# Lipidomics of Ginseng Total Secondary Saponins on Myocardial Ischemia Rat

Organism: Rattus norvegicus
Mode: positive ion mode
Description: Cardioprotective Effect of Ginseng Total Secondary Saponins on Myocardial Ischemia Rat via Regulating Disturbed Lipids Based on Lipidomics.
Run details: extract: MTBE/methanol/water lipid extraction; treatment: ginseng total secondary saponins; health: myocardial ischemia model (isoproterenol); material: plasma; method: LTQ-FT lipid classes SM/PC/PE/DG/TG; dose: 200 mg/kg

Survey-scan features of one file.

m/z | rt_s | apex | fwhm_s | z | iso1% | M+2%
884.776 | 1020 | 1.3e4 | 5 | - | - | -
950.891 | 1030 | 2.0e4 | 6 | - | - | -
892.833 | 1032 | 3.2e4 | 12 | - | - | -
919.852 | 1032 | 2.2e4 | 9 | - | - | -
787.604 | 1033 | 1.5e4 | 27 | - | - | -
866.817 | 1034 | 2.9e4 | 10 | 1 | 61 | -
893.836 | 1035 | 1.9e4 | 10 | - | - | -
918.849 | 1036 | 3.0e4 | 10 | - | - | -
876.803 | 1036 | 1.8e4 | 5 | - | - | -
413.266 | 1037 | 1.7e4 | 10 | - | - | -
1054.298 | 1041 | 8.5e4 | 9 | 1 | 93 | 80
1105.310 | 1041 | 4.7e4 | 6 | 1 | 67 | 58
811.604 | 1041 | 2.7e4 | 10 | - | - | -
680.479 | 1041 | 1.3e4 | 7 | - | - | -
815.491 | 1041 | 1.3e4 | 19 | - | - | -
888.874 | 1047 | 2.2e4 | 6 | - | - | -
441.188 | 1047 | 1.3e4 | 13 | - | - | -
906.849 | 1054 | 7.4e4 | 12 | 1 | 68 | -
932.864 | 1054 | 5.1e4 | 10 | 1 | 56 | -
958.880 | 1054 | 2.8e4 | 12 | - | - | -
984.896 | 1055 | 2.4e4 | 7 | 1 | 49 | -
880.833 | 1056 | 7.6e4 | 10 | 1 | 73 | -
787.604 | 1056 | 1.5e4 | 7 | - | - | -
959.884 | 1057 | 2.4e4 | 12 | - | - | -
1081.963 | 1057 | 1.5e4 | 7 | - | - | -
787.604 | 1064 | 1.7e4 | 6 | - | - | -
759.572 | 1070 | 1.9e4 | 11 | - | - | -
471.270 | 1070 | 1.7e4 | 16 | - | - | -
413.266 | 1070 | 1.6e4 | 37 | - | - | -
783.572 | 1070 | 1.5e4 | 12 | - | - | -
420.259 | 1071 | 2.7e4 | 19 | - | - | -
459.322 | 1074 | 1.4e4 | 22 | - | - | -
947.884 | 1074 | 1.3e4 | 13 | - | - | -
946.880 | 1076 | 2.2e4 | 11 | - | - | -
786.601 | 1077 | 3.1e4 | 80 | - | - | -
920.864 | 1077 | 1.7e4 | 18 | 1 | 78 | -
874.786 | 1077 | 1.5e4 | 22 | 1 | 87 | -
698.544 | 1077 | 1.3e4 | 9 | - | - | -
894.848 | 1079 | 1.5e4 | 13 | - | - | -
425.215 | 1081 | 3.2e4 | 24 | - | - | -
760.586 | 1083 | 1.2e4 | 8 | - | - | -
834.600 | 1086 | 1.4e4 | 14 | - | - | -
759.572 | 1088 | 1.8e4 | 71 | - | - | -
986.912 | 1096 | 2.7e4 | 14 | 1 | 63 | -
960.896 | 1097 | 3.3e4 | 13 | 1 | 84 | -
934.880 | 1098 | 3.2e4 | 8 | 1 | 55 | -
908.864 | 1098 | 2.6e4 | 14 | - | - | -
442.389 | 1106 | 1.7e4 | 28 | - | - | -
1128.317 | 1113 | 2.6e4 | 9 | 1 | 90 | 89
874.786 | 1117 | 1.5e4 | 16 | - | - | -
425.215 | 1118 | 3.3e4 | 68 | - | - | -
588.409 | 1121 | 1.8e4 | 41 | - | - | -
948.896 | 1122 | 1.7e4 | 10 | - | - | -
459.322 | 1122 | 1.5e4 | 9 | - | - | -
787.604 | 1124 | 1.4e4 | 44 | - | - | -
974.912 | 1125 | 1.4e4 | 7 | - | - | -
783.572 | 1128 | 1.2e4 | 46 | - | - | -
758.569 | 1132 | 3.8e4 | 135 | - | - | -
815.491 | 1132 | 1.6e4 | 13 | - | - | -
806.569 | 1133 | 1.5e4 | 23 | - | - | -
441.188 | 1139 | 1.3e4 | 12 | - | - | -
962.912 | 1142 | 2.2e4 | 13 | - | - | -
471.270 | 1142 | 1.9e4 | 13 | - | - | -
963.915 | 1146 | 2.0e4 | 10 | - | - | -
988.927 | 1146 | 1.9e4 | 14 | 1 | 65 | -
936.896 | 1150 | 1.4e4 | 9 | - | - | -
425.215 | 1155 | 3.0e4 | 11 | - | - | -
787.604 | 1172 | 1.3e4 | 18 | - | - | -
442.389 | 1180 | 1.7e4 | 12 | - | - | -
588.409 | 1196 | 1.4e4 | 21 | - | - | -
420.259 | 1198 | 2.4e4 | 17 | - | - | -
471.270 | 1198 | 2.0e4 | 10 | - | - | -
425.215 | 1213 | 3.5e4 | 63 | - | - | -
759.573 | 1214 | 1.5e4 | 121 | - | - | -
815.581 | 1220 | 1.7e4 | 9 | - | - | -
815.491 | 1221 | 1.7e4 | 54 | - | - | -
811.629 | 1225 | 1.2e4 | 32 | - | - | -
588.410 | 1234 | 1.5e4 | 27 | - | - | -
783.572 | 1237 | 1.4e4 | 36 | - | - | -
442.389 | 1247 | 1.5e4 | 24 | - | - | -
442.389 | 1271 | 1.5e4 | 6 | - | - | -
834.601 | 1287 | 1.3e4 | 21 | - | - | -
806.569 | 1302 | 1.4e4 | 22 | - | - | -
442.389 | 1314 | 1.3e4 | 17 | - | - | -
471.270 | 1315 | 1.3e4 | 18 | - | - | -
425.215 | 1320 | 3.6e4 | 59 | - | - | -
759.573 | 1330 | 1.3e4 | 32 | - | - | -
413.266 | 1343 | 1.7e4 | 31 | - | - | -
803.543 | 1344 | 2.3e4 | 36 | - | - | -
786.600 | 1346 | 2.3e4 | 50 | - | - | -
425.215 | 1374 | 4.3e4 | 58 | - | - | -
758.570 | 1374 | 2.1e4 | 8 | - | - | -
759.572 | 1377 | 1.3e4 | 27 | - | - | -
413.266 | 1378 | 1.5e4 | 23 | - | - | -
588.409 | 1383 | 1.3e4 | 27 | - | - | -
420.259 | 1384 | 1.8e4 | 8 | - | - | -
804.546 | 1387 | 1.7e4 | 11 | - | - | -
425.215 | 1391 | 2.9e4 | 20 | - | - | -
588.410 | 1404 | 1.3e4 | 14 | - | - | -
759.572 | 1404 | 1.6e4 | 11 | - | - | -
442.389 | 1404 | 1.2e4 | 6 | - | - | -
811.628 | 1408 | 1.3e4 | 26 | - | - | -
759.572 | 1432 | 1.4e4 | 7 | - | - | -
